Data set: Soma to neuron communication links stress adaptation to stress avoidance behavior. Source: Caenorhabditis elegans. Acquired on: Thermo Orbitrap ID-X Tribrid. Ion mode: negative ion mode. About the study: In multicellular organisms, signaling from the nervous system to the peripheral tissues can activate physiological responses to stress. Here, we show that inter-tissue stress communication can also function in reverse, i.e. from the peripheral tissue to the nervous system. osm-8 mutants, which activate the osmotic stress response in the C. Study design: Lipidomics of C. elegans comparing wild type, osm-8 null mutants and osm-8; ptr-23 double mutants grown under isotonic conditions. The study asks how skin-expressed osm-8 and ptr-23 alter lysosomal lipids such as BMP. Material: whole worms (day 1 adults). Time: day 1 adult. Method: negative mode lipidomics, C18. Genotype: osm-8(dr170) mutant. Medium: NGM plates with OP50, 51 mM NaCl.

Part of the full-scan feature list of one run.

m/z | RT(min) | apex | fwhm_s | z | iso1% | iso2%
545.2604 | 17.93 | 3.8e4 | 23 | - | - | -
812.6166 | 17.96 | 8.2e4 | 12 | - | - | -
427.2700 | 17.96 | 4.0e4 | 24 | - | - | -
654.5790 | 17.98 | 1.0e5 | 6 | - | - | -
985.7192 | 17.98 | 1.0e5 | 9 | 1 | 50 | -
902.6851 | 17.98 | 4.1e4 | 14 | - | - | -
261.1706 | 17.98 | 3.8e4 | 18 | - | - | -
339.2539 | 17.98 | 3.7e4 | 21 | - | - | -
437.4363 | 18.01 | 1.9e5 | 6 | - | - | -
1000.7274 | 18.01 | 9.9e4 | 6 | - | - | -
469.0291 | 18.08 | 4.8e4 | 96 | - | - | -
531.3174 | 18.08 | 4.1e4 | 73 | - | - | -
978.7520 | 18.11 | 9.5e4 | 6 | 1 | 57 | -
768.5808 | 18.16 | 1.6e5 | 6 | - | - | -
470.1878 | 18.16 | 4.9e4 | 161 | - | - | -
517.2287 | 18.16 | 3.8e4 | 30 | - | - | -
745.6309 | 18.18 | 2.2e5 | 6 | - | - | -
682.6352 | 18.18 | 2.0e5 | 5 | - | - | -
882.6195 | 18.18 | 1.9e5 | 6 | 1 | 47 | -
644.5753 | 18.18 | 1.7e5 | 6 | - | - | -
736.6460 | 18.18 | 1.1e5 | 8 | 1 | 67 | -
754.6559 | 18.18 | 7.2e4 | 12 | - | - | -
1028.7677 | 18.21 | 1.3e5 | 6 | - | - | -
299.2228 | 18.21 | 4.7e4 | 211 | - | - | -
274.1013 | 18.21 | 4.1e4 | 23 | - | - | -
894.3683 | 18.23 | 2.6e5 | 8 | 1 | 66 | -
770.3630 | 18.23 | 1.7e5 | 8 | - | - | -
952.7367 | 18.23 | 1.1e5 | 8 | 1 | 86 | -
283.2557 | 18.23 | 4.8e4 | 35 | - | - | -
343.2488 | 18.23 | 4.3e4 | 70 | - | - | -
455.2286 | 18.23 | 4.2e4 | 76 | - | - | -
917.7318 | 18.26 | 2.0e5 | 8 | 1 | 64 | -
297.0472 | 18.26 | 2.0e5 | 6 | - | - | -
299.0061 | 18.26 | 9.1e4 | 175 | - | - | -
408.1509 | 18.26 | 5.3e4 | 23 | - | - | -
561.2917 | 18.26 | 4.6e4 | 76 | - | - | -
575.3073 | 18.26 | 4.5e4 | 73 | - | - | -
507.2810 | 18.26 | 4.5e4 | 102 | - | - | -
427.3063 | 18.26 | 4.5e4 | 76 | - | - | -
387.2751 | 18.26 | 4.3e4 | 50 | - | - | -
285.0357 | 18.26 | 4.2e4 | 20 | - | - | -
392.1560 | 18.26 | 4.0e4 | 34 | - | - | -
362.1900 | 18.26 | 3.7e4 | 35 | - | - | -
824.6611 | 18.29 | 2.4e5 | 9 | 1 | 42 | -
906.8481 | 18.29 | 2.3e5 | 6 | 1 | 58 | -
874.6356 | 18.29 | 1.7e5 | 6 | - | - | -
726.6246 | 18.29 | 1.5e5 | 6 | 1 | 41 | -
932.7401 | 18.29 | 1.3e5 | 6 | - | - | -
711.5925 | 18.29 | 1.3e5 | 9 | - | - | -
810.6823 | 18.29 | 1.2e5 | 6 | - | - | -
399.2023 | 18.29 | 9.5e4 | 96 | - | - | -
739.6212 | 18.29 | 8.6e4 | 12 | - | - | -
509.2605 | 18.29 | 7.8e4 | 17 | - | - | -
551.3073 | 18.29 | 6.3e4 | 27 | - | - | -
940.7390 | 18.29 | 6.2e4 | 11 | - | - | -
403.2698 | 18.29 | 6.1e4 | 12 | - | - | -
369.2645 | 18.29 | 5.8e4 | 90 | - | - | -
494.2238 | 18.29 | 5.8e4 | 69 | - | - | -
505.2290 | 18.29 | 5.7e4 | 30 | - | - | -
403.1608 | 18.29 | 5.6e4 | 88 | - | - | -
427.2335 | 18.29 | 5.6e4 | 110 | - | - | -
496.2400 | 18.29 | 5.5e4 | 14 | - | - | -
447.1870 | 18.29 | 5.4e4 | 69 | - | - | -
469.2291 | 18.29 | 5.4e4 | 85 | - | - | -
473.2747 | 18.29 | 5.2e4 | 154 | - | - | -
397.3321 | 18.29 | 5.1e4 | 75 | - | - | -
398.9819 | 18.29 | 5.0e4 | 12 | - | - | -
523.2760 | 18.29 | 4.4e4 | 37 | - | - | -
498.2190 | 18.29 | 4.3e4 | 143 | - | - | -
563.3072 | 18.29 | 4.0e4 | 35 | - | - | -
441.2855 | 18.29 | 4.0e4 | 37 | - | - | -
289.0929 | 18.29 | 3.9e4 | 91 | - | - | -
800.5686 | 18.31 | 1.8e5 | 6 | 1 | 68 | -
474.2863 | 18.31 | 6.4e4 | 34 | - | - | -
311.2592 | 18.31 | 6.0e4 | 69 | - | - | -
487.2911 | 18.31 | 5.2e4 | 94 | - | - | -
375.2387 | 18.31 | 5.0e4 | 91 | - | - | -
510.2190 | 18.31 | 5.0e4 | 195 | - | - | -
334.1589 | 18.31 | 4.9e4 | 134 | - | - | -
499.2548 | 18.31 | 4.3e4 | 44 | - | - | -
367.2488 | 18.31 | 4.2e4 | 52 | - | - | -
305.2486 | 18.31 | 4.0e4 | 29 | - | - | -
465.2342 | 18.34 | 7.3e4 | 34 | - | - | -
547.2761 | 18.34 | 6.3e4 | 81 | - | - | -
347.2073 | 18.34 | 5.4e4 | 193 | - | - | -
431.2648 | 18.34 | 4.6e4 | 53 | - | - | -
441.3221 | 18.34 | 4.2e4 | 17 | - | - | -
421.2441 | 18.34 | 4.0e4 | 136 | - | - | -
718.6118 | 18.36 | 2.4e5 | 6 | - | - | -
842.6177 | 18.36 | 1.5e5 | 6 | - | - | -
903.6883 | 18.36 | 1.4e5 | 5 | - | - | -
758.5787 | 18.36 | 1.2e5 | 21 | 1 | 58 | -
982.7169 | 18.36 | 1.2e5 | 6 | - | - | -
452.1772 | 18.36 | 4.4e4 | 196 | - | - | -
887.7216 | 18.39 | 8.7e4 | 11 | 1 | 56 | -
708.6145 | 18.41 | 9.9e4 | 6 | - | - | -
966.7523 | 18.44 | 2.1e5 | 8 | 1 | 63 | -
932.7406 | 18.44 | 1.3e5 | 8 | 1 | 58 | -
1016.7681 | 18.44 | 9.0e4 | 12 | 1 | 59 | -
826.6332 | 18.44 | 6.6e4 | 11 | 1 | 59 | -
